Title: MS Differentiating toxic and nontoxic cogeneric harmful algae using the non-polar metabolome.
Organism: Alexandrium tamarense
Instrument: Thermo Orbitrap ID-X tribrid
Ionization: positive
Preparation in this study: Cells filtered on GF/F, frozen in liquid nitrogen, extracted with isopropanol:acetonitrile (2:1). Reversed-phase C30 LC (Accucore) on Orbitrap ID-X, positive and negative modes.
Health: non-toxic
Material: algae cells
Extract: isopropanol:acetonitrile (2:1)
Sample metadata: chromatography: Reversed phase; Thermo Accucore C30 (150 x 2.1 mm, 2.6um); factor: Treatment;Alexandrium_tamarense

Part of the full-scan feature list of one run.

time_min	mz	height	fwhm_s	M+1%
3.26	578.499	2.6e6	4	37
3.27	377.284	8.4e5	3	-
3.27	1851.286	6.4e5	8	-
3.27	810.533	5.4e5	11	-
3.28	1667.153	1.1e6	4	-
3.29	1567.124	2.6e6	5	-
3.30	173.448	2.3e6	6	-
3.30	747.560	2.0e6	2	-
3.30	766.503	1.6e6	3	-
3.30	778.715	1.5e6	3	-
3.30	674.520	1.2e6	4	38
3.30	779.729	8.1e5	5	-
3.30	767.493	6.4e5	3	-
3.30	466.518	3.9e5	4	-
3.31	616.515	2.6e6	5	60
3.31	746.557	2.4e6	5	-
3.32	1425.007	2.8e6	4	72
3.32	607.436	1.4e6	3	35
3.32	808.524	1.3e6	3	-
3.32	754.563	6.3e5	4	-
3.33	1400.983	1.6e6	3	120
3.33	740.546	1.5e6	4	-
3.33	716.568	1.4e6	4	56
3.33	698.499	1.3e6	5	-
3.33	589.425	6.0e5	3	-
3.34	894.586	4.8e5	2	-
3.35	834.540	3.1e6	4	58
3.35	816.599	2.7e6	3	56
3.35	736.513	1.2e6	3	29
3.35	465.514	7.0e5	4	-
3.35	862.542	6.1e5	3	-
3.35	933.649	3.7e5	2	-
3.36	629.418	1.8e6	3	47
3.36	816.562	1.3e6	6	66
3.36	652.494	1.3e6	4	47
3.36	745.487	1.0e6	3	-
3.36	928.599	5.0e5	6	51
3.36	1447.959	3.9e5	3	-
3.37	824.646	5.2e5	4	-
3.38	836.604	1.4e6	4	57
3.38	371.316	8.5e5	6	-
3.38	684.541	5.4e5	4	51
3.38	929.663	5.3e5	3	76
3.38	821.517	3.9e5	6	-
3.39	470.504	1.3e6	2	-
3.39	954.615	7.2e5	3	43
3.39	500.542	6.8e5	2	-
3.39	754.619	5.5e5	5	-
3.39	712.572	5.5e5	4	35
3.39	814.583	4.1e5	4	61
3.39	1068.668	8.8e5	3	72
3.39	1595.049	4.0e5	3	97
3.39	686.520	3.6e5	4	32
3.40	811.497	2.8e6	4	57
3.40	562.504	1.1e6	4	36
3.40	539.428	8.3e5	4	43
3.40	834.573	7.5e5	4	53
3.40	1185.923	7.3e5	3	64
3.40	833.479	7.0e5	4	34
3.40	604.551	6.4e5	3	45
3.40	589.483	4.0e5	6	49
3.41	442.473	2.9e6	5	28
3.41	854.584	2.1e6	4	41
3.41	1212.213	1.2e6	3	77
3.41	880.928	1.2e6	3	60
3.41	787.693	1.1e6	6	55
3.41	471.508	6.2e5	4	-
3.41	954.703	3.9e5	7	-
3.41	689.496	3.6e5	4	-
3.41	977.840	3.5e5	3	-
3.41	628.614	3.4e5	4	-
3.41	885.657	3.2e5	3	-
3.42	419.397	3.1e6	4	29
3.42	815.805	2.6e6	4	65
3.42	758.557	6.7e5	4	48
3.42	652.551	5.0e5	6	37
3.42	512.551	3.7e5	4	-
3.42	624.520	3.6e5	8	47
3.42	734.750	3.5e5	5	-
3.43	441.453	2.4e6	5	31
3.43	629.475	5.8e5	4	40
3.43	835.641	5.6e5	4	67
3.43	576.483	5.0e5	3	56
3.43	455.468	4.9e5	5	29
3.43	859.539	4.7e5	3	66
3.44	616.461	5.2e5	4	43
3.45	780.620	8.3e5	4	54
3.45	478.389	4.5e5	6	-
3.45	796.570	4.2e5	2	-
3.45	492.405	4.1e5	3	-
3.45	536.588	4.0e5	4	-
3.46	832.557	1.6e6	4	50
3.46	1256.736	1.4e6	4	74
3.46	871.533	7.9e5	2	43
3.46	436.342	5.9e5	4	38
3.46	886.619	5.5e5	5	44
3.46	857.625	4.7e5	3	49
3.46	632.437	3.6e5	2	-
3.47	650.536	6.8e5	5	41
3.47	811.461	5.7e5	3	-
